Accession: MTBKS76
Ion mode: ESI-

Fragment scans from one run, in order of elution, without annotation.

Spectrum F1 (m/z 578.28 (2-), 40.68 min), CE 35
mass/charge;rel. int.
554.97;100.0
555.59;28.1
532.26;9.4

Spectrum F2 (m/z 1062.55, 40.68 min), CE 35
mass/charge;rel. int.
1016.39;100.0

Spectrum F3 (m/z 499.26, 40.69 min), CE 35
mass/charge;rel. int.
453.20;100.0
415.99;8.0
454.22;6.4
442.98;3.8

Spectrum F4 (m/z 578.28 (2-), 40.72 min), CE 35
mass/charge;rel. int.
555.11;100.0
532.16;4.8

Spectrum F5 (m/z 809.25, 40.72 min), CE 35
mass/charge;rel. int.
707.08;100.0
708.16;28.2
725.13;11.8
284.02;3.6
593.17;3.3

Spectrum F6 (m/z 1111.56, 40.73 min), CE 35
mass/charge;rel. int.
1089.26;100.0
1064.23;82.1
1065.22;47.2
948.41;41.7
947.61;41.7
1000.77;38.2
1025.44;35.1
864.93;31.7
901.84;30.7
1051.26;29.6
1090.67;29.4
1080.31;26.5
1018.70;26.4
1033.29;24.1
1041.05;23.4
1002.09;22.4
760.76;21.9
552.34;21.5
890.40;19.2
1092.20;18.6
946.33;17.2
1091.42;16.1

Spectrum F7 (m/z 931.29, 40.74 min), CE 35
mass/charge;rel. int.
887.10;100.0
888.20;44.8
707.14;16.9
725.14;12.0
708.13;6.6
726.24;4.8
883.94;4.0

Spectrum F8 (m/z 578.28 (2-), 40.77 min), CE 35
mass/charge;rel. int.
555.11;100.0
532.36;9.0

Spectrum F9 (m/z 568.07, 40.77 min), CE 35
mass/charge;rel. int.
347.94;100.0
206.98;25.2
304.10;12.6
347.32;11.2
521.64;5.8
500.60;4.9
508.72;4.6
218.93;4.1

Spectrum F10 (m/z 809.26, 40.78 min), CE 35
mass/charge;rel. int.
707.10;100.0
708.22;28.0
725.06;14.1
762.10;6.8
725.95;5.4
748.15;3.7
593.13;3.5
284.05;3.5
763.09;3.4
739.60;3.3

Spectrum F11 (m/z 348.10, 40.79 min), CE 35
mass/charge;rel. int.
304.01;100.0
207.02;92.3
290.83;26.8
304.99;21.9
208.06;12.6
292.84;4.9

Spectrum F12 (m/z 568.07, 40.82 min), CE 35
mass/charge;rel. int.
347.85;100.0
206.97;19.2
304.13;13.9
521.85;11.4
348.90;5.8
500.75;4.3
499.78;3.2

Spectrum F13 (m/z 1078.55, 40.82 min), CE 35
mass/charge;rel. int.
1032.29;100.0
1031.61;16.1

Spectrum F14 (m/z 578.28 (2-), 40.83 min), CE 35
mass/charge;rel. int.
555.14;100.0
532.69;6.1
531.97;4.3
531.34;3.3
534.39;3.3

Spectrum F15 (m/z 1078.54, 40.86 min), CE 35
mass/charge;rel. int.
1032.33;100.0
1031.70;16.5

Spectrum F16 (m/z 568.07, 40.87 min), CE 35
mass/charge;rel. int.
347.81;100.0
304.13;19.0
206.93;14.6
521.94;6.7
218.96;4.8
500.91;4.7
523.11;3.9
208.00;3.5
521.02;3.5
499.90;3.4

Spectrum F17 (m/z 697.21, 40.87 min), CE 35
mass/charge;rel. int.
651.28;100.0
348.03;98.9
593.07;91.1
599.34;75.7
653.22;72.3
652.10;54.1
619.06;47.0
593.97;41.0
638.76;40.8
619.96;34.9
640.95;30.1
640.07;28.5
600.66;27.8
537.81;24.2
601.34;22.4
582.07;18.0
679.08;16.6
627.95;16.4
560.77;16.0
303.79;15.3
629.65;14.5
672.61;14.2

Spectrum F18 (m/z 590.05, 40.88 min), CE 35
mass/charge;rel. int.
532.02;100.0
207.13;91.0
304.14;85.1
523.00;82.4
448.88;78.1
522.19;61.2
305.11;31.2
542.75;25.2
533.07;23.7
545.04;19.8
452.43;16.7
496.75;12.0
218.81;11.5
546.14;11.3
520.76;10.2
543.95;9.4
470.06;8.1
463.04;7.8
530.19;6.6
567.56;6.4
573.19;6.3
504.72;6.2

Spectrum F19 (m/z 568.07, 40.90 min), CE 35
mass/charge;rel. int.
347.91;100.0
206.93;15.7
304.06;14.6
348.93;6.6
521.22;6.3
500.19;4.7
500.87;4.5
523.97;4.4
218.85;3.7
508.39;3.4
549.23;3.4

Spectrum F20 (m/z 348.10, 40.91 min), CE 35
mass/charge;rel. int.
207.00;100.0
304.05;93.2
290.85;30.7
305.02;19.7
208.04;12.5
292.95;3.6

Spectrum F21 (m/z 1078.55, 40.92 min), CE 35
mass/charge;rel. int.
1032.42;100.0
1031.71;12.3
1030.46;3.9

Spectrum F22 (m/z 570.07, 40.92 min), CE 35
mass/charge;rel. int.
347.89;100.0
348.87;33.2
206.93;18.7
304.04;16.1
523.72;11.3
502.83;10.3
500.96;9.1
349.95;8.5
524.48;7.9
305.13;5.3
207.96;4.6
502.08;4.6
523.02;3.9
221.01;3.8
512.91;3.4

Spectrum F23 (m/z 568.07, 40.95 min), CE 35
mass/charge;rel. int.
347.92;100.0
207.08;17.2
303.94;17.2
500.71;7.5
522.83;7.4
521.84;6.9
348.94;4.5
521.12;3.5
545.95;3.4

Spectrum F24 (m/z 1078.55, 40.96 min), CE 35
mass/charge;rel. int.
1032.39;100.0
1031.72;11.0
1030.22;3.0

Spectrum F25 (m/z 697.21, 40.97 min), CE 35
mass/charge;rel. int.
347.96;100.0
651.37;90.0
599.21;78.6
592.97;52.8
619.03;45.5
537.97;41.0
652.22;35.7
629.99;33.8
207.11;32.4
650.47;31.1
653.10;28.8
640.84;26.8
600.18;21.2
303.91;19.3
494.09;16.5
583.03;15.8
629.35;13.4
541.56;12.5
601.55;12.2
459.90;11.3
620.18;11.2
654.18;10.9

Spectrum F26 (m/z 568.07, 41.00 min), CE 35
mass/charge;rel. int.
347.85;100.0
304.06;15.8
206.95;12.2
500.63;6.6
218.86;5.8
498.88;3.8
521.22;3.5

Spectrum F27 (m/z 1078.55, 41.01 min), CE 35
mass/charge;rel. int.
1032.26;100.0
1030.66;3.2

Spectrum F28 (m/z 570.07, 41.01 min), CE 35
mass/charge;rel. int.
347.85;100.0
348.94;40.4
206.98;19.3
304.15;17.2
502.77;14.7
523.62;9.8
511.11;7.5
416.80;6.9
500.88;5.9
349.79;5.8
522.76;5.7
434.87;4.8
305.05;4.1
457.16;3.7
207.99;3.5
546.98;3.5
525.06;3.2
220.75;3.1

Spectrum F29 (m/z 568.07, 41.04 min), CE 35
mass/charge;rel. int.
347.87;100.0
304.05;22.1
207.04;14.7
349.01;7.6
522.87;5.4
500.63;4.7
498.70;4.6
484.12;3.1
521.07;3.0

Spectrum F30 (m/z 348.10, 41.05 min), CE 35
mass/charge;rel. int.
304.04;100.0
207.00;93.6
290.86;29.8
305.05;20.5
208.10;13.9
292.98;5.8
